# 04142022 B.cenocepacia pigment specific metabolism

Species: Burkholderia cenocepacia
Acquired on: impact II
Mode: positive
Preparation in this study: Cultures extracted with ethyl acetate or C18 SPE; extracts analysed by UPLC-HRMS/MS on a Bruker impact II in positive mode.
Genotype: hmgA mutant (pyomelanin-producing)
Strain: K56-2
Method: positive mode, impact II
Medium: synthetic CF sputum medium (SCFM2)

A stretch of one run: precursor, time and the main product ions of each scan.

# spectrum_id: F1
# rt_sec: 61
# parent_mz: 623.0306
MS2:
125.9914;12.7
289.9440;14.7
291.9410;13.3
331.9538;28.7
351.9602;27.7
393.9722;39.9
413.9770;33.2
415.9731;21.9
455.9860;28.5
475.9941;28.9
477.9882;40.3
540.0073;87.6
558.0193;41.2
623.0319;100.0

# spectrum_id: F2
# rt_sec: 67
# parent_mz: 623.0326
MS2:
125.9915;11.4
186.9634;6.2
269.9365;12.1
274.9330;8.2
287.9475;8.6
289.9431;16.9
290.9278;9.0
291.9388;9.8
292.9232;7.0
329.9585;8.2
331.9536;23.1
333.9525;10.6
351.9587;17.6
353.9539;7.8
373.9644;7.5
393.9706;38.4
395.9658;8.0
411.9799;6.0
413.9761;29.1
415.9727;21.9
455.9876;25.6
457.9843;7.1
475.9930;31.9
477.9900;35.9
540.0064;72.7
541.0081;10.0
558.0175;28.2
623.0313;100.0

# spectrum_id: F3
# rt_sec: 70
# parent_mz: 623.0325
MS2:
125.9911;8.8
267.9426;6.2
269.9368;11.8
274.9327;6.8
287.9478;9.6
289.9446;16.6
290.9276;12.3
291.9375;8.6
331.9536;27.2
333.9500;6.4
349.9644;7.9
351.9605;17.3
353.9547;10.2
373.9641;7.7
391.9739;8.6
393.9709;44.1
395.9643;8.1
411.9799;6.4
413.9778;22.4
415.9712;23.7
455.9880;29.3
457.9823;9.4
475.9937;26.0
477.9898;39.0
540.0056;75.4
541.0112;9.4
558.0176;29.6
623.0313;100.0

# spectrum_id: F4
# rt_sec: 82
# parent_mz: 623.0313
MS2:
125.9910;9.5
248.9807;7.4
267.9403;6.9
269.9370;11.3
287.9478;7.1
289.9429;19.7
290.9272;10.3
291.9396;10.7
311.9478;5.8
329.9590;7.9
331.9540;23.2
333.9488;7.6
351.9599;16.8
353.9577;9.2
354.9402;5.8
373.9671;6.1
393.9710;35.9
395.9682;6.5
413.9768;28.3
415.9740;17.9
455.9880;24.3
475.9941;26.4
477.9890;40.5
540.0074;71.7
541.0091;10.1
558.0165;22.7
559.0211;5.7
623.0324;100.0

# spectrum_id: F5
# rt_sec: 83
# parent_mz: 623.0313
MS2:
125.9915;12.1
269.9356;12.4
274.9321;7.0
287.9482;9.3
289.9435;17.0
290.9267;12.4
291.9391;9.8
292.9209;7.9
309.9504;7.6
311.9469;7.6
329.9591;9.5
331.9534;27.8
333.9488;7.7
351.9596;13.5
353.9557;11.4
373.9653;7.7
393.9709;43.1
395.9654;6.5
413.9781;28.0
415.9727;23.2
455.9873;28.5
457.9839;11.1
475.9940;33.9
477.9893;40.3
540.0065;87.6
541.0103;12.1
558.0166;32.6
623.0315;100.0

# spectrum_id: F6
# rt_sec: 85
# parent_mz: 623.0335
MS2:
125.9905;8.0
229.9226;5.4
248.9811;4.9
269.9375;8.6
274.9318;4.9
287.9459;7.5
289.9435;12.3
290.9286;6.8
291.9396;7.8
311.9484;6.6
329.9571;6.4
331.9538;17.1
333.9492;6.9
351.9599;14.0
353.9550;5.1
373.9667;6.2
393.9713;30.5
395.9689;4.9
413.9761;18.3
415.9741;15.9
455.9876;22.0
457.9839;6.1
475.9942;27.2
477.9897;30.0
540.0069;62.2
541.0081;8.6
558.0174;18.9
623.0320;100.0

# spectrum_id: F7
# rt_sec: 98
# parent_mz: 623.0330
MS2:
125.9910;8.2
269.9374;10.4
274.9324;6.5
287.9468;8.2
289.9433;14.6
290.9285;9.6
291.9386;8.8
309.9522;6.3
311.9482;5.7
329.9574;9.5
331.9540;20.0
332.9400;5.7
333.9508;8.8
351.9599;14.9
353.9561;6.5
373.9636;7.1
393.9701;37.8
395.9672;6.7
413.9767;21.8
415.9718;17.0
455.9866;28.1
457.9826;10.3
475.9940;27.7
477.9886;41.0
540.0057;68.3
541.0103;11.4
558.0180;27.1
623.0311;100.0

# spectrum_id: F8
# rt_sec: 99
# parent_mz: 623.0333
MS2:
125.9916;9.4
186.9639;10.0
267.9415;7.0
269.9373;12.3
287.9476;11.0
289.9433;19.6
290.9290;12.8
291.9382;9.0
309.9515;6.2
311.9485;8.2
329.9581;8.6
331.9534;28.1
333.9482;7.5
351.9599;14.9
353.9569;10.2
373.9641;9.8
393.9698;44.4
411.9819;6.5
413.9766;28.3
415.9727;19.9
455.9873;25.6
457.9834;10.5
475.9939;33.7
477.9891;45.5
540.0060;85.5
541.0079;9.3
558.0168;27.4
623.0307;100.0

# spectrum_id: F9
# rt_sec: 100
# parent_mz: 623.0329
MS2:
125.9910;12.1
186.9624;8.3
269.9357;12.1
274.9322;7.8
287.9473;9.6
289.9432;17.4
290.9281;12.2
291.9397;12.3
309.9514;7.8
311.9464;9.7
329.9586;10.7
331.9539;25.8
333.9496;8.8
351.9611;17.6
352.9455;7.7
353.9535;7.9
393.9699;45.9
395.9676;7.7
413.9773;28.2
415.9715;20.7
455.9883;29.1
457.9844;8.5
475.9949;30.3
477.9896;43.6
540.0060;84.4
541.0098;10.7
558.0165;24.9
623.0315;100.0

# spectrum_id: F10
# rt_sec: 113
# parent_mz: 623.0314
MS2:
125.9913;8.5
267.9404;7.9
269.9370;10.8
274.9316;6.5
287.9480;6.9
289.9432;16.1
290.9276;7.1
291.9375;12.8
311.9476;7.7
329.9576;7.8
331.9542;23.3
333.9480;6.6
349.9641;6.2
351.9606;16.9
353.9552;8.7
373.9631;6.7
393.9717;35.5
395.9668;6.1
413.9773;21.3
415.9720;18.2
455.9872;22.6
457.9822;7.3
475.9923;25.1
477.9894;42.1
540.0056;74.3
541.0069;7.2
558.0161;27.3
623.0309;100.0

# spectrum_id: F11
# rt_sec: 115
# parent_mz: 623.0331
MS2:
125.9913;10.3
267.9409;7.8
269.9368;13.9
287.9471;11.1
289.9437;17.7
290.9272;14.7
291.9385;10.3
311.9465;9.9
329.9580;8.6
331.9528;31.8
333.9484;8.7
349.9659;8.7
351.9595;20.4
352.9458;8.1
353.9558;9.0
373.9641;8.1
393.9705;49.1
395.9669;10.3
413.9774;27.2
415.9733;18.3
455.9886;26.3
457.9822;9.7
475.9940;31.5
477.9890;41.1
540.0067;76.6
541.0101;10.3
558.0160;28.2
623.0304;100.0

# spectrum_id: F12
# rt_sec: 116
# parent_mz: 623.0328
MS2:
125.9914;8.1
269.9369;12.4
274.9339;6.7
287.9481;6.8
289.9433;15.3
290.9286;11.0
291.9395;10.8
309.9513;6.8
311.9491;7.2
329.9565;8.6
331.9539;24.3
333.9478;7.5
351.9593;19.2
353.9543;11.6
373.9634;9.3
391.9734;6.5
393.9706;38.0
395.9642;6.4
413.9770;24.5
415.9737;21.2
455.9872;25.4
457.9827;9.5
475.9937;31.0
477.9889;42.4
540.0061;74.3
541.0109;10.1
558.0160;33.2
623.0316;100.0

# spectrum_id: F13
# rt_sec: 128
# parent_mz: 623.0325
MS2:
125.9921;6.0
186.9633;6.2
248.9806;5.8
269.9373;13.2
274.9315;6.3
287.9480;6.2
289.9432;14.8
290.9286;8.9
291.9386;9.9
311.9472;9.1
329.9569;7.8
331.9536;21.4
333.9504;6.7
351.9612;18.0
353.9571;9.3
373.9643;9.1
393.9713;37.7
395.9657;7.1
413.9782;22.6
415.9722;16.7
455.9868;29.8
457.9820;7.4
475.9953;32.1
477.9907;42.8
540.0071;69.8
541.0096;6.1
558.0175;22.7
623.0326;100.0

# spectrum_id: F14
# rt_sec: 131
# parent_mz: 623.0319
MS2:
125.9915;8.6
267.9398;6.3
269.9360;9.9
287.9461;5.5
289.9429;18.4
290.9299;11.7
291.9395;5.5
309.9519;5.5
311.9475;7.9
329.9579;8.7
331.9530;27.9
333.9494;7.6
349.9646;5.1
351.9614;18.4
353.9578;9.6
373.9649;6.8
393.9710;34.4
395.9657;8.3
413.9767;23.9
415.9737;16.5
455.9882;24.5
457.9841;7.2
475.9935;29.3
477.9899;34.9
540.0062;71.7
541.0088;9.8
558.0159;21.3
623.0317;100.0

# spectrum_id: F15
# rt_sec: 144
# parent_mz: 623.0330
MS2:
125.9912;6.2
269.9369;13.1
287.9471;5.6
289.9423;15.3
290.9268;7.9
291.1452;12.5
291.9390;8.7
329.9586;9.8
331.9548;21.4
333.9487;7.4
351.9619;16.1
371.9692;6.0
393.9717;35.6
395.9683;6.9
413.9786;22.0
415.9724;23.2
455.9866;23.3
475.9934;28.9
477.9902;33.7
540.0065;73.9
541.0108;10.7
558.0161;25.2
623.0310;100.0

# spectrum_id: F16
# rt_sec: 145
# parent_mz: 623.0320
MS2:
125.9922;11.0
186.9629;7.2
269.9370;14.6
287.9466;7.8
289.9416;19.8
290.9288;11.1
291.1454;13.0
291.9392;9.1
292.9245;6.7
311.9481;8.8
329.9598;10.4
331.9528;29.3
333.9491;7.4
349.9640;6.4
351.9603;19.1
353.9570;11.3
393.9704;42.3
395.9653;7.5
413.9792;24.1
415.9717;17.3
455.9878;31.9
457.9848;9.2
475.9941;34.8
477.9902;43.4
540.0051;83.4
541.0062;7.3
558.0179;25.2
623.0317;100.0

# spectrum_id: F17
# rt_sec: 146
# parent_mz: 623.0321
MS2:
125.9912;9.4
168.0006;6.9
186.9634;8.3
269.9381;9.8
287.9480;8.7
289.9431;17.5
290.9259;11.6
291.1463;9.8
291.9385;9.9
331.9551;28.7
351.9609;13.2
353.9547;7.4
373.9645;12.6
393.9709;44.1
395.9680;8.7
413.9772;23.6
415.9738;16.9
455.9868;29.5
475.9950;30.7
477.9898;39.6
540.0073;91.1
558.0181;29.3
623.0316;100.0

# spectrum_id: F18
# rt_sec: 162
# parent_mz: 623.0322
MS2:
125.9919;11.3
269.9370;12.1
274.9320;6.4
287.9471;7.5
289.9424;14.3
290.9273;7.9
291.1479;7.3
291.9384;9.6
329.9583;8.1
331.9543;23.8
333.9473;9.8
349.9648;5.3
351.9610;10.2
353.9574;10.1
354.9399;5.6
373.9651;7.9
393.9702;41.6
413.9765;20.7
415.9724;22.4
455.9881;29.7
457.9865;8.7
475.9937;29.9
477.9906;36.4
540.0059;66.7
541.0075;11.0
558.0172;20.7
623.0328;100.0

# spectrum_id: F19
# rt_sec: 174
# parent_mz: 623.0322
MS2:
125.9919;11.6
186.9616;7.5
269.9367;11.9
287.9483;6.9
289.9422;13.1
290.9263;12.6
291.1464;10.8
291.9384;9.3
311.9493;7.1
329.9596;7.5
331.9536;25.6
333.9498;8.2
349.9639;7.0
351.9592;19.0
352.9448;8.3
373.9673;8.3
393.9710;36.5
413.9769;27.0
415.9739;16.9
455.9885;25.4
457.9877;8.5
475.9915;25.4
477.9903;45.7
540.0065;73.7
541.0085;9.8
558.0197;26.9
623.0319;100.0

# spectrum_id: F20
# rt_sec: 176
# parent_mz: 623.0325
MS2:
125.9923;8.4
186.9632;5.8
267.9397;6.8
269.9370;11.8
289.9444;10.7
290.9286;7.9
291.1441;8.6
291.9393;7.7
309.9524;6.7
311.9491;7.5
329.9594;10.1
331.9552;17.4
333.9496;5.8
351.9603;17.7
352.9459;6.6
353.9566;7.3
393.9716;32.2
413.9780;18.3
415.9736;18.8
455.9861;26.2
457.9872;8.5
475.9938;21.5
477.9898;38.1
540.0071;71.6
541.0087;10.1
558.0170;23.2
623.0306;100.0

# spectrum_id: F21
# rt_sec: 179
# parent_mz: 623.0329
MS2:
125.9908;11.9
267.9411;6.7
269.9367;10.3
274.9348;7.6
287.9482;7.1
289.9430;18.6
290.9267;9.0
291.1451;6.6
291.9385;8.7
311.9492;8.8
329.9577;7.7
331.9560;18.6
333.9487;9.8
349.9661;9.0
351.9608;13.6
353.9568;12.3
393.9713;39.3
395.9657;9.6
413.9779;26.4
415.9728;18.5
455.9894;24.1
457.9835;9.8
475.9936;28.1
477.9897;37.9
540.0072;75.6
541.0089;9.7
558.0153;25.6
623.0314;100.0

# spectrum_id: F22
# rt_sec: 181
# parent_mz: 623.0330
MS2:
125.9916;12.6
186.9637;7.2
269.9370;13.0
274.9326;12.2
287.9471;8.3
289.9439;13.7
290.9261;12.4
291.1443;11.9
291.9393;10.7
329.9579;7.3
331.9539;25.9
351.9618;19.4
353.9539;9.5
373.9633;7.8
393.9694;42.3
395.9677;9.3
413.9768;24.9
415.9716;23.0
455.9873;31.0
457.9824;10.3
475.9939;30.2
477.9897;39.2
540.0063;70.8
558.0200;28.6
623.0316;100.0

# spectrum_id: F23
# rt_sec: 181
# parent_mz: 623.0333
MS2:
125.9913;14.4
186.9639;7.6
269.9370;10.3
289.9434;19.8
290.9258;9.3
291.1443;13.4
291.9397;13.1
311.9480;10.3
329.9582;9.5
331.9536;27.2
333.9510;10.8
351.9602;17.8
353.9555;9.7
391.9724;7.5
393.9703;42.0
413.9780;28.5
415.9733;24.1
455.9879;31.6
457.9834;10.3
475.9926;37.7
477.9889;37.1
540.0059;82.5
541.0101;12.4
558.0166;25.2
623.0315;100.0

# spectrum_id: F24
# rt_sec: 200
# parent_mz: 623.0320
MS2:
125.9912;9.4
168.0038;6.5
186.9620;5.7
245.9368;6.3
269.9370;11.4
274.9336;6.2
287.9481;9.0
289.9445;11.3
290.9272;10.4
291.1444;18.1
291.9388;9.8
292.9225;7.7
331.9540;28.5
333.9487;7.7
351.9607;18.6
373.9633;7.5
393.9697;36.3
413.9785;25.7
415.9726;18.7
455.9889;32.0
457.9839;9.4
475.9945;25.6
477.9899;45.9
540.0067;70.8
541.0080;9.2
558.0176;30.3
623.0324;100.0

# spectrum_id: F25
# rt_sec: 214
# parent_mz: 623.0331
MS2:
125.9916;14.0
186.9644;5.6
269.9382;11.2
274.9336;6.5
287.9484;8.6
289.9432;16.5
290.9284;7.2
291.1456;5.6
291.9388;10.3
329.9581;7.7
331.9539;22.2
333.9510;8.8
351.9606;16.3
352.9438;6.6
353.9546;8.3
373.9628;5.6
393.9716;35.2
413.9777;19.7
415.9715;18.2
455.9872;26.4
457.9847;9.6
475.9935;31.8
477.9896;38.9
540.0067;67.6
541.0084;8.4
558.0189;22.2
623.0322;100.0

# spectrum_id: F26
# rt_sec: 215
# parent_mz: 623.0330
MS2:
125.9912;10.2
247.9316;7.2
267.9428;7.3
269.9376;8.2
274.9314;8.0
287.9488;8.0
289.9438;17.1
290.9279;10.5
291.9388;11.1
292.9233;7.4
309.9518;7.2
329.9587;10.0
331.9545;27.1
351.9607;17.0
353.9555;7.7
373.9648;9.6
393.9710;35.1
395.9683;9.8
413.9774;19.2
415.9742;20.4
455.9863;22.8
457.9834;9.5
475.9939;24.8
477.9889;44.7
540.0064;80.7
541.0116;8.2
558.0172;31.2
623.0317;100.0

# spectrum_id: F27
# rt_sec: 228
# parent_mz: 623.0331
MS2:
125.9908;9.7
186.9630;6.3
267.9417;6.7
269.9366;10.0
274.9329;6.5
289.9439;14.5
290.9280;9.2
291.9393;10.1
311.9472;9.7
331.9536;26.4
333.9493;7.4
351.9610;19.4
352.9463;8.4
353.9561;8.6
373.9658;7.7
393.9708;34.6
395.9661;6.8
411.9830;7.3
413.9761;20.4
415.9715;17.0
455.9857;27.3
457.9825;8.6
475.9927;36.6
477.9890;44.4
540.0066;84.3
541.0087;10.5
558.0159;31.0
623.0314;100.0

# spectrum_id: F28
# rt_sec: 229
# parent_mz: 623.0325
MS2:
125.9920;11.3
248.9797;4.8
269.9366;9.9
274.9323;5.3
287.9480;8.3
289.9435;11.2
290.9284;7.4
291.9382;9.9
311.9471;7.2
329.9582;6.1
331.9547;19.3
333.9487;5.1
351.9594;13.9
353.9572;8.3
373.9643;6.9
393.9711;34.3
395.9646;5.3
413.9773;18.0
415.9724;17.9
455.9879;18.9
457.9838;7.7
475.9940;27.9
477.9887;34.9
478.9895;6.2
540.0058;70.4
541.0122;5.4
558.0160;24.6
623.0300;100.0

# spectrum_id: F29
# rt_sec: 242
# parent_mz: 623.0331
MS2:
125.9911;11.3
269.9355;9.4
274.9332;7.9
287.9462;6.3
289.9437;13.8
290.9261;9.7
291.9372;11.5
309.9519;6.4
311.9464;7.5
329.9596;8.2
331.9540;19.5
333.9460;6.0
351.9590;14.2
353.9548;8.8
373.9635;7.4
391.9746;6.1
393.9706;36.6
395.9650;10.9
413.9773;22.0
415.9729;19.1
455.9879;26.6
457.9809;6.7
475.9924;23.9
477.9886;40.0
540.0058;68.0
541.0081;9.3
558.0187;21.6
623.0308;100.0

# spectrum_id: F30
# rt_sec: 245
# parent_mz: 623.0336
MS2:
125.9914;11.8
248.9807;7.9
269.9357;13.2
287.9489;9.0
289.9428;20.8
290.9270;10.4
291.9384;8.9
292.9242;8.3
309.9523;8.0
311.9490;7.2
329.9568;7.7
331.9541;22.9
351.9600;16.1
352.9453;7.1
353.9563;11.4
373.9645;8.1
393.9705;48.3
395.9651;8.3
413.9774;22.5
415.9739;23.3
455.9880;26.7
457.9836;9.9
475.9928;31.5
477.9891;44.5
540.0071;82.5
541.0095;7.8
558.0162;31.7
623.0312;100.0

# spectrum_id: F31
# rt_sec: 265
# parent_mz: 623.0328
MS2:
125.9919;11.5
248.9794;5.8
267.9414;6.6
269.9371;13.0
274.9317;6.5
287.9474;8.7
289.9428;14.7
290.9282;10.8
311.9470;7.6
329.9582;7.4
331.9543;23.5
333.9493;8.0
349.9649;7.1
351.9596;17.8
373.9638;9.4
391.9743;7.2
393.9715;33.7
395.9681;5.8
413.9769;21.4
415.9703;17.8
455.9863;28.0
457.9842;9.1
475.9923;27.8
477.9884;35.8
540.0065;70.2
541.0065;9.9
558.0175;27.7
623.0316;100.0

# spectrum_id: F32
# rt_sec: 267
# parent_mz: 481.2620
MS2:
84.0807;3.9
86.0966;4.2
250.1417;16.1
252.1568;18.3
481.2619;100.0

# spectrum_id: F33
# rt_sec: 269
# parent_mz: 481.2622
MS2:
120.0811;3.0
250.1418;9.7
252.1568;15.2
481.2618;100.0

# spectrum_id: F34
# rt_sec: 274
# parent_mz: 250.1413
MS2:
201.0697;4.1
232.1295;4.8
250.1415;100.0

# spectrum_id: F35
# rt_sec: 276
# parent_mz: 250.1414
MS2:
232.1338;3.8
250.1415;100.0

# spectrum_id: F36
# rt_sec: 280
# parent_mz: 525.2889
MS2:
120.0812;4.3
250.1413;5.1
252.1571;9.0
295.1543;14.3
296.1837;9.9
297.1682;9.4
525.2874;100.0

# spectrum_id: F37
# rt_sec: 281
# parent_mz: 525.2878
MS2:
70.0649;3.7
120.0804;7.8
250.1431;5.6
252.1574;10.0
295.1545;11.0
296.1845;8.6
297.1688;11.4
525.2880;100.0

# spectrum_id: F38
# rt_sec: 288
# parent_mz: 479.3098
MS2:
84.0809;3.2
86.0960;3.9
232.1315;9.4
250.1415;96.8
251.1433;17.0
252.1567;100.0
253.1601;11.6
254.1715;19.9

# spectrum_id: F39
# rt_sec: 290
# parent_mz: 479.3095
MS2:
86.0973;3.0
232.1304;6.2
250.1415;100.0
251.1441;14.5
252.1572;88.0
253.1605;8.6
254.1726;13.1

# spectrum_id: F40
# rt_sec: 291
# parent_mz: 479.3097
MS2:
86.0962;3.2
129.1018;2.4
232.1310;4.3
250.1416;100.0
251.1441;15.8
252.1568;61.6
253.1618;6.1
254.1740;5.5

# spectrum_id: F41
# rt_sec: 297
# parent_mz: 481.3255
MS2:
84.0802;2.7
86.0962;3.4
234.1469;4.3
250.1415;29.3
251.1275;8.6
252.1567;100.0
253.1606;14.6

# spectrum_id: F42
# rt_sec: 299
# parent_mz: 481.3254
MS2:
250.1412;10.5
251.1258;3.8
252.1568;100.0
253.1604;13.4

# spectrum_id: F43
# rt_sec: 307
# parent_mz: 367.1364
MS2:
86.0965;4.2
120.0815;6.4
195.0628;100.0
196.0665;5.4
365.1208;14.3

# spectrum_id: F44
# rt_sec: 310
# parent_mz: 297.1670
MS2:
107.0843;5.4
149.0229;9.4
295.1519;100.0
297.1675;62.6

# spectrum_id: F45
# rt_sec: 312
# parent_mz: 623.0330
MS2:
86.0959;5.4
125.9905;13.3
267.9410;6.7
269.9356;9.9
287.9471;8.6
289.9434;17.4
290.9284;11.3
291.9393;12.7
311.9490;9.6
331.9541;28.8
333.9495;8.8
351.9622;22.0
353.9554;13.7
373.9625;8.4
393.9706;44.5
413.9767;25.3
415.9725;22.5
455.9882;34.3
457.9830;7.6
475.9939;32.4
477.9889;43.5
540.0059;85.5
541.0110;14.3
558.0165;29.9
559.0162;6.8
623.0295;100.0

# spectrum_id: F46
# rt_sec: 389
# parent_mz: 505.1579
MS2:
98.0966;3.2
123.0664;8.2
139.0208;2.2
167.0171;2.8
181.0316;6.8
215.0196;12.5
230.1160;2.5
245.1041;3.8
261.0984;5.4
275.1136;3.6
291.1449;100.0
292.1483;15.1
505.1563;7.4

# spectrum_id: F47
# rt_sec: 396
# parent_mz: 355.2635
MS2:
107.0852;13.2
120.0812;13.6
353.2497;74.9
355.2629;100.0

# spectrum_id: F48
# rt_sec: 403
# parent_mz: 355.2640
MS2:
353.2478;54.0
355.2643;100.0

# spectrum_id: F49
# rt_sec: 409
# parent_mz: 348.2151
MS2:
95.0852;9.6
348.2137;100.0

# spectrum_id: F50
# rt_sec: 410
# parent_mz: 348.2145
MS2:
81.0703;10.4
95.0853;12.6
348.2149;100.0

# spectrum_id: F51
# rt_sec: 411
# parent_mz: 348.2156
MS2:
292.2256;10.9
348.2147;100.0
